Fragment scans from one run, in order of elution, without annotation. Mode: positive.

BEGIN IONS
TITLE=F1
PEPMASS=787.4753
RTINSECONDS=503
129.9832 7
158.9688 8
181.1336 7
213.0545 6
228.9548 6
283.2585 6
415.2107 7
456.8567 7
533.3422 6
534.3395 9
534.8708 6
578.3774 10
595.3788 30
596.3837 17
596.5312 7
597.3823 8
650.2496 6
657.3390 12
675.3422 20
676.3440 8
785.8839 9
787.4727 100
END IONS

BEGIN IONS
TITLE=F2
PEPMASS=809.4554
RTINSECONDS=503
170.0299 4
192.1082 4
200.9464 3
339.1262 4
369.1260 4
486.8776 3
488.1432 3
519.9437 4
521.2970 3
596.3868 5
665.8667 3
672.8539 3
697.3282 3
699.3348 3
699.3822 4
723.3456 3
741.7853 4
760.0831 3
771.3176 4
773.5743 3
796.3910 4
809.4515 100
END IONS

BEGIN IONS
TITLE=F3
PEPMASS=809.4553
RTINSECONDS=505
107.0109 3
121.0653 3
124.9955 3
165.0860 3
210.1216 3
213.0541 4
226.9527 8
247.2041 3
269.9692 4
281.0917 3
291.2297 3
304.9895 3
344.0988 3
375.2498 3
389.2489 3
414.1685 3
430.9080 3
507.2646 3
697.3268 3
783.8363 3
806.5610 3
809.4526 100
END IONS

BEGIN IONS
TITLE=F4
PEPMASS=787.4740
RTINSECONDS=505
245.1183 7
281.9666 6
339.1293 7
367.1185 10
496.8654 7
534.3641 6
592.3912 6
594.7526 6
595.3799 42
596.3881 10
597.4202 7
598.3780 7
657.3340 16
659.3339 7
667.6335 6
674.9712 6
675.3508 32
676.3502 15
677.3621 6
764.6428 8
766.4882 8
787.4717 100
END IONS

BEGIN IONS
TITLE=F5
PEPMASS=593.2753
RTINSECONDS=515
154.9370 9
173.0746 10
252.8723 10
271.0794 10
288.9172 9
371.2130 10
374.3832 12
388.8461 11
388.9867 9
392.8824 9
413.8940 11
461.2505 10
464.9022 10
483.3361 10
527.1846 10
533.2491 15
534.2523 13
546.2400 9
548.6101 11
565.2408 10
590.2824 12
593.2746 100
END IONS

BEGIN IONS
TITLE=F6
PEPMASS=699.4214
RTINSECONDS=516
121.0677 7
147.0773 7
226.9492 17
311.2012 9
362.9274 17
424.9009 11
430.9069 16
445.2886 22
482.3477 8
489.3357 9
492.0912 7
507.3259 51
508.3336 17
566.8826 7
569.2939 7
570.2769 11
587.2953 21
588.2979 15
665.9030 7
678.4471 8
697.3757 7
699.4228 100
END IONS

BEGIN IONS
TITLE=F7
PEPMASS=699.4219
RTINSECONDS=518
155.0832 5
226.9498 8
361.9462 5
371.1058 6
419.2722 6
421.2142 5
423.9554 5
430.9163 10
445.2880 11
456.8443 5
490.3249 5
498.9043 18
507.3272 44
508.3300 28
569.2893 14
587.2910 35
588.2935 12
634.9000 5
656.2117 5
696.4910 5
697.4237 6
699.4193 100
END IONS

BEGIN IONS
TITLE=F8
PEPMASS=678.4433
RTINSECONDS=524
124.9971 36
165.0928 36
166.0904 35
201.9611 33
247.2048 100
248.2107 37
257.0705 35
263.1303 32
280.0823 35
282.1010 41
283.0947 37
347.1523 39
391.8537 36
463.3060 41
464.3118 49
528.8176 32
565.2601 100
565.3138 81
566.3144 40
591.2560 33
615.4277 33
675.4747 40
END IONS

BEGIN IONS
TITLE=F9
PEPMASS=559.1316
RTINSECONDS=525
125.1083 4
223.0697 5
249.1359 3
259.9053 4
288.9240 6
288.9477 3
295.1957 3
301.2112 21
302.2267 6
352.8860 3
372.1147 4
377.1765 3
385.8333 5
424.8809 3
454.1767 3
478.7223 3
492.1619 3
515.3300 5
529.2476 3
556.3581 6
557.2678 3
559.1315 100
END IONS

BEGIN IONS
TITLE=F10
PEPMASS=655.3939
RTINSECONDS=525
163.0267 6
191.0022 6
192.0145 6
301.2075 6
333.1750 5
338.1411 6
375.2579 6
378.8519 7
401.2630 16
414.3840 7
419.2191 5
445.2871 11
446.2883 6
451.4409 7
463.2995 49
464.3054 22
525.2486 9
543.2667 57
543.3139 6
544.2688 29
545.2736 7
655.3943 100
END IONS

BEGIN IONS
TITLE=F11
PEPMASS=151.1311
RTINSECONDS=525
64.9419 10
106.0682 10
116.9320 7
120.0867 8
121.0830 7
134.0952 61
135.1039 100
136.1078 19
148.9587 10
149.0341 7
151.1321 16
END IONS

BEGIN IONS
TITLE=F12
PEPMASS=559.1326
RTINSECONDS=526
135.0001 4
142.9387 4
167.0589 4
173.0800 4
224.0669 4
225.0600 4
226.9488 4
260.8884 4
299.0933 6
301.2114 5
302.2094 4
311.2017 4
312.9314 4
336.9240 3
356.8982 4
357.1491 3
426.2167 4
474.9637 4
501.3355 4
557.3344 4
557.3711 7
559.1330 100
END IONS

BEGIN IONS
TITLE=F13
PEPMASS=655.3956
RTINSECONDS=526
146.9785 6
184.8924 6
226.9636 8
235.1031 6
262.0501 6
263.1725 6
298.0479 7
337.1615 7
362.9284 6
399.0768 9
401.2628 11
402.2701 9
437.2078 8
447.9091 7
463.3031 69
464.3055 21
465.2976 7
530.5035 6
543.2690 66
544.2692 19
652.3535 7
655.3932 100
END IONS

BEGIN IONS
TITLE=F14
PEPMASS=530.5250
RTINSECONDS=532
243.9398 22
258.2784 26
259.9122 25
275.1551 25
279.1176 22
326.9423 20
398.0043 20
405.2032 21
419.2199 29
434.2391 24
435.2531 100
447.2175 77
460.1947 24
476.2574 20
477.2569 20
492.2579 20
497.3999 24
506.2287 41
507.2741 85
517.2755 20
528.4522 32
530.5301 31
END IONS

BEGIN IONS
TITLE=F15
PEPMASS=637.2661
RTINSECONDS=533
242.9678 15
434.3082 13
472.1899 11
491.2040 33
492.2013 20
493.2070 15
499.9064 15
501.2301 18
502.2362 20
503.2141 18
519.2350 13
520.2385 29
521.2516 13
521.2930 32
536.2398 29
565.2505 29
566.2492 14
619.2667 14
633.3434 16
634.3563 39
635.4147 14
637.2652 100
END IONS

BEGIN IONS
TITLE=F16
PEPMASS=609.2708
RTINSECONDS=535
351.1125 5
419.2743 13
420.2786 5
434.2563 3
435.2173 8
450.2330 5
477.2313 12
478.2350 8
499.2399 8
500.2410 5
507.2298 3
521.2198 3
533.2526 4
534.2543 3
535.2430 4
536.2294 4
550.2549 50
551.2570 18
552.2582 3
589.3857 3
607.2883 16
609.2709 100
END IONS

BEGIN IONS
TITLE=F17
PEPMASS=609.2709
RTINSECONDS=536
357.2374 2
419.2778 14
420.2788 7
435.2206 7
449.2379 3
450.2344 6
463.2127 7
477.2271 6
478.2415 2
499.2413 23
500.2468 3
521.2235 3
533.2516 2
535.2414 4
536.2234 3
536.2582 3
550.2560 19
551.2579 11
552.2578 6
607.2891 11
607.3451 4
609.2703 100
END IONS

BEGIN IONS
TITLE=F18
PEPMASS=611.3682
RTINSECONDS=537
133.9800 5
174.1422 6
195.1022 6
222.1052 5
226.9552 5
320.3010 5
330.2505 5
358.2485 5
359.1579 5
419.2769 54
420.2798 11
437.2206 4
477.2281 8
499.2420 44
500.2433 9
550.2559 13
551.2670 6
552.2638 6
608.2930 5
609.2699 51
609.3605 6
611.3712 100
END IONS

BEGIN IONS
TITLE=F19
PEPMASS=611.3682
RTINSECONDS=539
135.9753 6
200.9861 4
202.9547 4
272.9395 5
293.1423 6
331.2309 4
357.2415 7
393.1853 4
394.8851 4
419.2759 49
420.2770 9
481.2255 9
499.2435 54
500.2470 14
549.4218 4
550.2571 8
551.2583 5
596.3666 6
609.2775 5
609.3736 8
609.4113 4
611.3675 100
END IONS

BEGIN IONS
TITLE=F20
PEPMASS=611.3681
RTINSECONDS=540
134.9838 4
146.9785 5
158.9638 8
163.1107 5
192.0202 5
275.1350 4
403.2789 5
419.2778 29
420.2813 10
433.1306 4
437.2201 5
499.2418 34
500.2469 18
515.2310 5
550.2667 7
576.8789 4
592.3785 4
608.6234 4
609.2552 5
609.3601 6
609.3962 5
611.3665 100
END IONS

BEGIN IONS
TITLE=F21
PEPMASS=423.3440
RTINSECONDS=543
90.9730 6
193.1217 6
197.7961 7
216.9029 6
226.9504 7
229.1655 7
288.9217 5
290.9501 6
315.2303 5
327.9248 6
337.1265 6
338.1371 7
345.1410 5
356.9838 6
379.3319 6
381.1870 7
382.2213 5
386.3099 6
405.1619 6
407.3280 6
421.2172 5
423.3449 100
END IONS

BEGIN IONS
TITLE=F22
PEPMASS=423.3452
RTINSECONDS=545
137.0938 4
226.9537 6
227.8751 4
232.9777 4
252.8724 4
277.1489 6
288.9223 6
315.3120 4
315.3651 4
319.1048 6
337.2306 4
347.2189 4
357.1402 4
378.2054 5
379.2899 4
387.3008 4
390.7787 5
414.1897 4
420.3284 6
421.1448 4
423.3461 100
END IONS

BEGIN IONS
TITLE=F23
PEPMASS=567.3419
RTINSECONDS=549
158.9624 19
226.9527 24
242.9268 9
265.9591 8
294.9400 6
298.0267 6
362.9209 13
375.2478 63
376.2525 13
430.9193 11
438.2062 7
455.2155 37
456.2274 7
464.4170 7
471.1750 6
485.2891 7
523.0068 6
529.2883 7
534.6866 7
551.4518 6
564.3937 8
567.3401 100
END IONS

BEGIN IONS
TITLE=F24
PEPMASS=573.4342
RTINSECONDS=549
144.0852 14
152.1355 7
172.0940 8
213.0747 8
217.9686 8
252.7930 8
281.1855 8
287.1471 7
293.2496 9
301.1718 8
314.8524 7
331.1725 7
422.8451 11
430.9705 7
436.0632 7
437.7813 7
441.2946 6
492.1659 7
537.8159 7
570.3161 11
571.2417 7
573.4335 100
END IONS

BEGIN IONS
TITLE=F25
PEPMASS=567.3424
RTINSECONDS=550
146.9813 13
158.9643 9
226.9511 9
282.2750 5
291.2050 5
294.9370 9
320.8953 5
362.9269 8
373.7172 6
375.2520 29
381.2806 5
430.9077 13
432.8485 5
455.2182 31
456.2162 8
456.3890 6
462.8659 5
499.8875 5
514.9277 5
520.5719 6
565.2737 6
567.3398 100
END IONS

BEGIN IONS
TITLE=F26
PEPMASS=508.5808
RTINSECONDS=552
140.9561 10
170.0895 8
190.1327 11
203.1842 10
256.3145 8
276.0497 7
283.0977 7
284.2843 6
285.2919 7
286.0420 7
299.2545 8
303.9863 7
326.3551 6
357.6574 8
376.0561 6
424.1189 7
431.1813 8
437.2361 8
441.2570 7
447.7566 7
489.2606 10
508.5789 100
END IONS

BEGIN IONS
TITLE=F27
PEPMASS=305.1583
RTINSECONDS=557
129.9833 5
151.1456 7
232.1007 6
245.0505 6
258.1310 5
258.8654 6
263.0723 6
303.1037 11
305.1569 100
END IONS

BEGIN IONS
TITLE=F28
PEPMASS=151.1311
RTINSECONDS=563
65.0717 7
91.0508 9
105.0598 11
109.0816 9
120.0813 18
122.0768 8
134.0979 53
135.0574 7
135.1036 100
135.1384 6
136.1052 13
147.0963 7
151.1306 47
END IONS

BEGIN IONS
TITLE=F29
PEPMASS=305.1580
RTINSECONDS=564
121.0630 6
237.1022 9
248.1500 8
303.1035 10
303.1349 10
303.1866 5
305.1573 100
END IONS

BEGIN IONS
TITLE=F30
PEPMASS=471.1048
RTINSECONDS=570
116.0496 3
128.1439 7
172.1151 29
173.1199 4
174.1102 4
200.9573 3
213.1064 3
227.0821 4
238.0439 3
265.9574 3
286.0430 3
287.1466 3
289.0925 3
303.0670 4
410.2771 3
441.4988 5
452.2817 4
468.2859 6
469.2934 15
469.3824 4
469.5255 5
471.1033 100
END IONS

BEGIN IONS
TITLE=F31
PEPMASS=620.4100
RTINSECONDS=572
158.9885 9
174.0786 7
174.9462 8
226.9524 14
270.9807 7
294.9355 7
352.1270 7
406.9344 8
420.9930 9
455.2752 8
534.3596 7
583.3103 7
584.9361 8
601.0111 8
602.3047 7
606.5469 7
610.0369 9
617.3566 7
617.4108 7
617.9312 14
618.4429 11
620.4077 100
END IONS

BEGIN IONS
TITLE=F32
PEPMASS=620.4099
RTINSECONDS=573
155.1848 7
164.9304 6
210.1162 6
226.9534 10
232.1189 6
342.1935 6
419.2598 5
433.2917 6
455.2291 5
491.1776 5
522.3928 5
565.3731 6
580.0087 5
583.0371 5
584.3834 6
600.0120 7
617.4583 9
617.6509 6
617.9271 15
618.4335 15
618.8725 6
620.4166 100
END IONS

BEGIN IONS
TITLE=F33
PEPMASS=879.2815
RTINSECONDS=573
156.9899 5
158.9711 5
172.1122 18
173.1243 5
200.9521 10
226.9504 9
292.9908 6
355.2115 6
357.2963 5
447.9084 8
471.1034 100
472.1125 19
473.1003 45
474.1097 14
475.0941 9
476.0998 8
479.3276 5
498.9135 6
522.6066 5
665.1995 6
746.8521 5
875.5098 6
END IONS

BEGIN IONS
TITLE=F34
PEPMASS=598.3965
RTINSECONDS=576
142.9401 6
166.0957 9
200.9538 8
226.9561 14
256.2609 6
276.1529 7
301.2140 6
309.1233 6
309.1828 7
320.1798 8
430.9270 8
461.7800 7
514.2381 7
543.3979 9
557.1138 7
584.9573 7
587.9020 15
595.3796 21
595.9200 15
596.3167 7
596.3812 16
598.4008 100
END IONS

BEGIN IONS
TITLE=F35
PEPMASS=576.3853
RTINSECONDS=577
129.0479 9
155.0139 7
159.9715 9
200.9890 8
210.1192 9
265.9562 9
380.2868 14
388.8535 9
403.2980 10
421.2348 7
495.3418 7
498.9006 11
543.8748 10
565.4162 10
565.8990 10
573.3776 8
573.9188 18
574.3481 7
574.4050 17
574.4625 7
574.8729 7
576.3859 100
END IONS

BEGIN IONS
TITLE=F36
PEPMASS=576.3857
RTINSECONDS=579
144.0733 6
158.9636 10
210.1219 4
232.9745 5
254.1461 5
286.1768 4
294.9350 5
376.2068 4
424.9023 7
430.8923 4
445.3847 6
446.3260 5
525.6822 6
540.3716 6
565.4022 7
565.9010 9
566.3910 4
573.8374 4
573.9040 11
574.1936 5
574.4050 18
576.3828 100
END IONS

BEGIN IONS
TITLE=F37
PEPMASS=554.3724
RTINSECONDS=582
142.9382 11
144.0757 6
158.9635 4
226.9428 4
261.1355 4
276.1589 5
282.8868 5
287.1505 4
309.1786 5
314.2489 6
333.1875 4
369.7878 4
417.7288 4
541.4592 5
543.3734 4
544.3900 5
551.2794 5
551.3520 18
551.6860 5
551.8951 15
552.3585 15
554.3712 100
END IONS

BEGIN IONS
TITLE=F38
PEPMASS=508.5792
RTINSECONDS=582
108.0781 7
157.0722 6
172.1178 6
237.1547 6
242.2867 5
256.2543 11
256.3017 5
257.2649 5
284.2920 11
285.2986 6
287.1505 5
326.3408 5
402.0355 7
421.2139 11
449.7803 5
463.3412 6
465.1723 6
466.8177 6
474.3384 6
475.2795 6
505.2682 6
508.5806 100
END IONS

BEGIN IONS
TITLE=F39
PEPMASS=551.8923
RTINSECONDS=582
226.9454 46
232.1277 62
254.1460 53
257.2808 58
294.2730 48
387.1242 47
398.8892 44
417.2530 61
417.7410 52
441.8676 45
453.2608 51
455.4837 49
488.3279 55
496.3295 48
536.6904 45
538.0930 76
540.9128 53
543.3764 100
543.8831 57
549.2840 49
549.3450 52
550.3593 55
END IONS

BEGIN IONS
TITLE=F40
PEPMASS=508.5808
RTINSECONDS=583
135.1201 5
172.1384 6
185.0139 6
200.1037 6
226.9553 10
235.9120 7
256.2630 9
257.2681 7
257.3032 5
270.3098 6
293.0316 6
311.0080 5
312.3361 6
340.3403 6
353.3646 6
438.9732 5
452.2487 6
469.3237 6
477.2774 5
482.2644 6
506.2170 6
508.5752 100
END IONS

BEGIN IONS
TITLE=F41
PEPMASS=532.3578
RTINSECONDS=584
145.0785 5
163.1462 4
166.0903 4
174.0736 6
188.1048 5
283.3224 4
315.2555 5
342.2047 5
352.2098 6
364.2026 5
403.2899 5
465.2173 5
521.3656 14
521.8568 9
525.2993 5
529.3190 7
529.3963 7
529.8164 5
529.8840 5
530.3872 11
530.5294 31
532.3580 100
END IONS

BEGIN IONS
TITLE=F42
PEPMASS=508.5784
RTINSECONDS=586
200.0869 5
207.1324 5
243.1162 4
256.2625 13
270.3132 9
276.0598 4
284.2908 5
285.3027 5
302.0948 5
373.2091 5
376.8672 4
380.3757 5
380.7834 4
438.2231 4
441.2990 5
448.7596 4
487.3785 4
490.5251 5
499.3626 7
500.3638 5
506.3784 4
508.5772 100
END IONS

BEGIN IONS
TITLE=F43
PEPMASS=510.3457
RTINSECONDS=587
156.0910 4
208.2021 4
228.9337 4
257.9453 4
284.2911 6
311.1379 4
340.3477 4
408.7797 4
441.2843 6
457.8953 4
471.0932 4
495.8109 4
496.3828 5
499.3647 8
499.8519 8
507.3274 13
507.8179 10
508.3313 6
508.5508 80
508.5786 100
508.8201 4
510.3427 54
END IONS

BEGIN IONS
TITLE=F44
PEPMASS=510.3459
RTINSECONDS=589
254.1358 4
256.2605 5
298.1644 5
319.1900 6
347.8161 5
373.7173 5
378.8364 5
381.1969 4
400.0111 5
442.2529 4
448.3045 4
453.3373 5
466.9943 4
492.5617 8
499.8537 7
507.3182 10
507.7902 4
508.3392 10
508.5476 91
508.5793 100
508.7988 4
510.3474 37
END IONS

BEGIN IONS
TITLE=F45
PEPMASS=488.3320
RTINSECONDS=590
186.1309 9
210.1174 10
216.9737 8
226.9547 14
227.1215 8
276.1523 18
339.1592 9
351.1869 11
351.7024 12
351.8137 8
361.1210 7
369.2140 10
397.2136 7
419.2923 8
424.2502 8
424.2788 11
477.3412 10
485.1358 10
485.2929 10
485.7950 7
486.4342 8
488.3298 100
END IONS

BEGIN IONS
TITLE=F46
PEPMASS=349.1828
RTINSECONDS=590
221.1476 7
281.9069 7
347.1718 6
347.2335 15
349.1816 100
END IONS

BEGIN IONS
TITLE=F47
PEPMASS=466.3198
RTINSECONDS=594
128.9553 7
156.0713 8
189.0150 8
197.9730 7
226.9579 8
254.1401 7
265.9646 16
299.0107 9
352.7855 8
399.2119 9
400.2385 12
402.7968 7
406.0005 7
427.2947 9
433.7357 8
456.3259 8
463.2788 28
463.7826 16
464.2836 17
464.3964 7
464.7739 8
466.3201 100
END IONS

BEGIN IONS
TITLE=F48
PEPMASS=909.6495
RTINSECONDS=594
72.0841 8
158.9636 8
226.9521 33
242.9322 8
312.9841 8
362.9242 11
400.2186 10
401.9484 9
515.8864 8
551.3551 9
610.2547 10
629.2001 11
635.8974 9
702.8469 10
742.7414 9
787.4201 8
798.2355 10
820.4695 12
821.3705 8
838.8190 9
906.5656 9
909.6424 100
END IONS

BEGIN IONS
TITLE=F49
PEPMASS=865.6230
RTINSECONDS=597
129.9876 4
189.0474 6
197.9810 5
216.9238 4
226.9517 15
227.2144 6
271.0759 5
320.8666 5
351.2202 5
359.1530 5
362.9119 5
363.9287 5
374.8990 5
408.9082 5
430.9244 5
441.1858 6
442.8595 7
498.9309 6
554.3020 5
664.8910 5
774.3048 5
865.6203 100
END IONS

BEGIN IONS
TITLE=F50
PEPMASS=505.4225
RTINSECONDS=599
137.1276 39
152.1499 47
174.1019 37
184.8829 37
232.8918 45
256.2626 75
256.2926 41
271.1366 39
284.2937 40
311.0388 43
355.3680 42
400.8981 54
433.2532 59
462.2184 46
467.3486 39
475.2913 39
482.7354 49
502.2473 45
502.3869 39
503.3073 69
503.3670 38
505.4228 100
END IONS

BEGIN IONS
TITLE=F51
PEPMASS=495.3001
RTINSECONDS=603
158.9651 4
206.9437 2
226.9508 26
232.1160 2
242.2764 2
278.8050 2
288.9108 2
310.8366 2
318.7940 3
361.8822 2
362.9270 3
369.7617 2
403.2863 3
412.1149 2
414.2738 2
426.3318 3
455.1495 2
463.2736 4
492.3021 2
493.1874 2
493.3090 5
495.3021 100
END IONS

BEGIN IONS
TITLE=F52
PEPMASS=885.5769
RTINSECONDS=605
158.9638 11
226.9548 17
243.9363 10
410.4715 10
413.2666 48
413.3842 10
414.2623 11
415.2314 11
430.9044 11
451.3862 12
457.2530 10
467.3517 11
495.2985 100
496.3015 50
497.3147 17
498.3044 11
510.9032 10
524.8206 16
694.8168 13
704.4291 12
802.9034 10
885.5663 21
END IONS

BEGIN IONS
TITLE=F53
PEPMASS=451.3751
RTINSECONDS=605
156.1307 5
161.1341 4
236.0957 4
338.9470 4
364.1495 4
367.1484 6
380.8731 4
390.8064 4
413.2659 20
414.2761 13
419.2499 6
448.2895 5
449.1817 9
449.7386 5
451.3768 100
END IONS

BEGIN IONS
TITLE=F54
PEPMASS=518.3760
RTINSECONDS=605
127.1490 24
130.1626 24
177.1171 22
226.9498 43
248.2604 28
270.2807 27
305.1291 41
361.1899 97
406.8590 20
413.2773 39
419.2683 20
451.2636 20
451.3721 100
452.3042 27
452.3744 36
473.3136 38
474.3215 51
485.3161 26
485.4696 26
505.2732 19
515.3288 28
518.3718 28
END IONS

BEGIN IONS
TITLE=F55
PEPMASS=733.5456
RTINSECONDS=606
135.0044 7
158.9609 9
257.0988 8
270.9743 8
286.1462 7
306.9010 8
343.2100 8
393.2883 12
420.8769 8
430.9077 14
455.2838 8
458.9816 8
471.1533 8
477.0598 8
481.2856 8
497.1764 7
522.7791 9
601.8410 8
634.3762 8
730.5873 7
731.4129 11
733.5408 100
END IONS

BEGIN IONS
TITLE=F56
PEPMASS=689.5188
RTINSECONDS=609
173.0717 9
226.9523 17
336.9413 8
365.1331 7
377.2068 7
391.1991 9
406.9544 9
419.8667 11
430.9248 7
469.9271 7
481.7746 7
500.8574 9
550.7510 7
563.8591 9
648.4587 7
659.3496 7
686.4186 8
687.3249 10
687.3944 11
687.4333 8
687.5685 8
689.5132 100
END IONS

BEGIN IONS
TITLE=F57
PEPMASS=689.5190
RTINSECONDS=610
174.0811 8
175.1278 8
181.0905 6
183.0562 7
184.8810 7
200.9546 8
286.0114 6
287.0928 7
294.0948 8
357.2355 7
362.9319 7
474.9404 6
485.2622 8
488.8859 6
498.9089 6
503.3188 6
514.8456 6
584.7241 6
620.7500 6
686.4177 9
687.0933 7
689.5183 100
END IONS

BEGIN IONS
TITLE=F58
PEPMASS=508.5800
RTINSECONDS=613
155.0682 4
221.9326 4
226.9489 4
227.9500 5
256.2628 11
256.2944 8
270.3097 5
271.3152 7
284.2937 7
306.8992 5
314.7889 4
354.3678 4
371.1721 4
372.1643 4
374.1519 5
377.2071 4
427.2748 4
437.2693 4
437.4483 4
470.3158 4
475.8002 5
508.5750 100
END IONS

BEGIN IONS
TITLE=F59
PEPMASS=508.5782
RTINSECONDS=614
115.8411 5
171.0642 4
177.1114 4
198.9538 5
226.9508 8
230.9313 5
238.0779 4
238.8801 5
256.2593 19
257.2934 5
260.8780 5
284.2860 4
322.1797 6
323.3275 4
324.3195 4
357.8868 5
373.2130 6
434.2902 4
441.2969 6
471.1086 8
482.8149 5
508.5759 100
END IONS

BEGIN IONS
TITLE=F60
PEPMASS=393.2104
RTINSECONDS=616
107.9685 7
133.1035 5
148.1218 7
149.0242 8
150.0233 6
158.9636 5
167.0343 6
173.1243 7
182.9946 7
190.8387 7
238.9206 8
241.0971 8
254.8900 6
255.9355 7
306.9012 6
354.3380 6
362.1977 10
391.1926 4
391.2492 10
391.2972 4
393.2080 100
END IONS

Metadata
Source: Cyanobacteria
Mass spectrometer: maXis
Preparation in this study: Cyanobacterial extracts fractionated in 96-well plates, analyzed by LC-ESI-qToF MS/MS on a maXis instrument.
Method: LC-ESI-qToF MS/MS, maXis
Dataset: Cyanobacteria
